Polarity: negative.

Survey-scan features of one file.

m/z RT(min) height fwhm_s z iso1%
383.048 6.01 1.4e7 31 1 14
391.033 6.01 1.2e7 37 1 13
365.037 6.01 5.4e6 22 1 12
401.058 6.01 4.7e6 28 1 15
165.041 6.01 2.7e6 30 - -
83.014 6.01 2.6e6 7 - -
321.047 6.01 9.6e5 18 1 15
599.021 6.03 1.1e6 5 1 22
233.031 6.06 2.1e7 32 1 9
409.044 6.06 4.0e6 30 - -
87.009 6.06 2.7e6 7 - -
175.025 6.06 2.4e6 34 - -
408.048 6.06 9.5e5 25 - -
191.020 6.09 6.9e7 41 - -
145.014 6.09 8.6e6 12 - -
209.031 6.09 4.4e6 40 1 7
135.030 6.09 3.2e6 10 - -
117.019 6.09 3.1e6 16 - -
193.024 6.09 1.1e6 38 - -
148.034 6.09 8.2e5 38 - -
75.009 6.16 1.2e6 36 - -
599.021 6.16 7.0e5 4 - -
102.020 6.19 3.3e6 12 - -
165.041 6.29 1.6e6 29 - -
101.025 6.29 1.4e6 21 - -
115.004 6.29 9.7e5 47 1 7
89.025 6.34 3.8e6 12 - -
363.038 6.36 4.5e6 44 1 12
117.019 6.36 2.5e6 35 - -
130.023 6.36 1.6e6 9 - -
362.042 6.36 1.1e6 44 - -
381.049 6.36 1.1e6 38 - -
102.020 6.39 1.6e6 11 - -
112.988 6.46 2.7e6 8 - -
408.060 6.46 7.5e5 71 - -
99.009 6.59 4.1e6 6 - -
87.009 6.61 1.2e6 5 - -
112.988 6.69 1.9e6 14 - -
87.009 6.69 1.4e6 9 - -
71.014 6.69 7.6e5 26 - -
99.009 6.71 4.1e6 9 - -
335.043 6.71 1.6e6 47 1 12
101.025 6.81 1.0e6 12 - -
177.041 6.86 1.9e6 115 - -
130.087 6.86 7.5e5 14 - -
135.030 6.91 2.7e6 66 - -
89.025 6.94 1.6e6 6 - -
163.025 6.96 1.2e7 97 1 6
122.086 6.99 1.4e6 20 - -
116.072 6.99 1.1e6 20 1 5
112.988 7.04 1.3e6 6 - -
355.053 7.06 3.9e6 39 1 13
114.056 7.14 5.4e6 16 1 6
89.025 7.14 2.3e6 9 - -
72.993 7.14 7.0e5 21 - -
128.036 7.16 2.9e6 10 1 4
437.075 7.19 1.5e6 11 1 16
120.070 7.19 8.5e5 16 - -
455.086 7.21 6.6e6 10 1 16
394.081 7.21 2.2e6 10 - -
454.102 7.21 9.3e5 9 1 15
146.046 7.21 3.1e6 9 1 5
376.058 7.21 1.9e6 10 - -
454.089 7.21 1.4e6 11 - -
119.035 7.21 7.5e5 10 - -
377.054 7.23 7.8e6 10 1 15
187.025 7.24 8.3e6 9 1 8
145.014 7.24 5.8e6 57 - -
175.025 7.24 3.0e6 7 1 6
395.065 7.24 1.8e6 15 1 13
130.999 7.24 1.5e6 12 - -
203.020 7.24 1.3e6 9 1 7
154.999 7.24 1.2e6 9 1 7
101.025 7.24 1.2e6 15 1 5
256.047 7.24 1.1e6 9 1 11
273.026 7.24 1.0e6 7 1 7
172.026 7.24 8.7e5 9 - -
254.016 7.24 8.7e5 9 1 11
407.064 7.24 7.0e5 7 - -
75.009 7.26 1.8e6 10 - -
112.988 7.26 1.4e6 6 - -
152.996 7.31 7.5e5 12 - -
115.004 7.34 8.8e6 12 1 5
135.030 7.34 2.0e6 6 - -
85.030 7.34 1.4e6 34 1 4
409.044 7.36 2.9e6 24 1 13
424.063 7.36 2.0e6 22 1 29
390.037 7.36 1.5e6 16 - -
191.020 7.36 2.9e7 58 - -
391.033 7.36 6.3e6 16 1 11
383.048 7.36 5.7e6 15 1 14
112.988 7.36 1.3e6 18 - -
174.041 7.36 1.0e6 13 1 7
423.060 7.39 1.4e7 23 - -
422.063 7.39 3.4e6 23 - -
180.067 7.39 1.9e6 13 1 11
405.049 7.39 1.5e6 44 1 5
130.023 7.39 1.0e6 37 - -
408.048 7.39 7.2e5 50 - -
190.094 7.44 2.1e6 15 - -
461.075 7.44 1.2e6 22 - -
261.062 7.49 8.6e6 20 - -
159.030 7.49 5.2e6 15 1 7
262.065 7.53 9.1e5 20 1 17
305.033 7.56 3.0e6 15 1 11
87.009 7.56 2.1e6 13 - -
323.044 7.56 1.5e6 15 1 9
171.030 7.56 1.4e6 22 - -
375.075 7.56 9.3e5 12 1 13
406.044 7.56 9.3e5 27 - -
304.036 7.56 8.0e5 14 - -
479.086 7.56 7.7e5 19 1 19
105.019 7.59 1.1e7 16 1 3
219.032 7.59 3.2e6 12 - -
218.036 7.59 7.0e5 12 - -
87.009 7.64 2.0e6 7 - -
112.988 7.64 9.9e5 14 - -
320.044 7.64 8.5e5 15 - -
206.031 7.66 3.6e6 25 - -
101.025 7.66 1.1e6 16 - -
440.086 7.68 2.3e6 42 - -
87.009 7.81 1.9e6 8 - -
323.063 7.84 7.7e5 27 1 13
401.058 7.86 2.0e6 55 - -
469.101 7.86 1.7e6 11 - -
427.055 7.88 7.8e5 42 1 17
408.060 7.88 6.9e5 56 - -
130.015 7.89 1.5e6 48 - -
228.999 7.91 1.6e6 25 1 10
218.031 7.91 8.1e5 46 - -
88.004 7.91 7.8e5 26 - -
337.042 7.96 1.1e6 31 - -
130.023 7.96 7.4e5 28 - -
419.069 7.96 7.2e5 46 1 14
94.981 8.01 2.2e6 51 - -
373.023 8.05 9.3e5 13 1 12
355.053 8.06 2.6e6 15 - -
133.014 8.06 8.6e5 40 - -
345.028 8.08 2.4e6 9 1 13
362.042 8.08 7.1e5 10 - -
142.999 8.08 8.6e6 21 1 6
99.009 8.08 2.5e6 37 - -
381.049 8.08 2.5e6 10 1 14
71.014 8.08 9.7e5 25 - -
363.038 8.10 2.9e6 10 1 12
380.052 8.10 7.2e5 7 - -
173.009 8.11 1.2e8 21 1 7
111.009 8.11 1.8e6 25 - -
124.988 8.11 1.4e6 19 - -
335.044 8.13 8.7e6 8 1 12
317.033 8.13 2.6e6 9 1 9
334.047 8.13 2.4e6 9 - -
316.037 8.13 7.1e5 9 - -
103.004 8.13 8.7e6 9 - -
307.048 8.16 2.2e7 10 1 10
306.052 8.16 6.0e6 9 - -
353.054 8.16 2.8e6 13 - -
201.052 8.16 9.6e5 16 - -
249.043 8.16 7.5e5 11 1 13
137.034 8.18 2.0e6 4 - -
195.051 8.21 9.7e5 15 - -
163.025 8.23 6.7e7 18 1 5
103.004 8.23 1.2e7 6 1 3
75.009 8.23 6.4e6 6 - -
117.019 8.23 3.5e6 6 - -
154.999 8.23 1.8e6 40 - -
309.064 8.23 1.4e6 14 - -
341.019 8.23 1.3e6 9 - -
71.014 8.23 1.0e6 7 - -
459.045 8.23 1.0e6 10 - -
136.033 8.26 4.8e7 7 - -
137.034 8.26 1.4e7 12 - -
135.034 8.26 5.0e6 4 - -
135.023 8.26 5.0e6 10 - -
135.071 8.26 4.6e6 6 - -
135.022 8.26 2.0e6 7 - -
99.009 8.26 1.7e6 4 - -
165.041 8.28 7.2e6 13 1 6
135.035 8.28 6.8e6 13 - -
134.987 8.28 3.2e6 10 - -
279.053 8.31 2.4e8 14 1 9
278.057 8.31 5.7e7 15 - -
145.014 8.31 1.5e7 64 - -
117.019 8.31 5.0e6 4 - -
431.051 8.31 4.7e6 7 1 18
295.013 8.31 4.1e6 8 - -
245.044 8.31 4.0e6 10 1 9
327.058 8.31 3.6e6 16 1 15
71.014 8.31 1.7e6 7 - -
299.062 8.31 1.6e6 10 - -
314.027 8.31 1.1e6 6 - -
101.005 8.31 8.7e5 6 - -
271.067 8.33 1.0e7 9 1 8
135.030 8.33 1.3e9 13 - -
75.009 8.33 9.0e6 7 - -
89.025 8.33 3.9e6 16 - -
293.049 8.33 2.2e6 9 1 10
313.024 8.35 1.1e7 10 - -
279.177 8.35 7.6e5 15 - -
279.069 8.35 1.5e6 14 - -
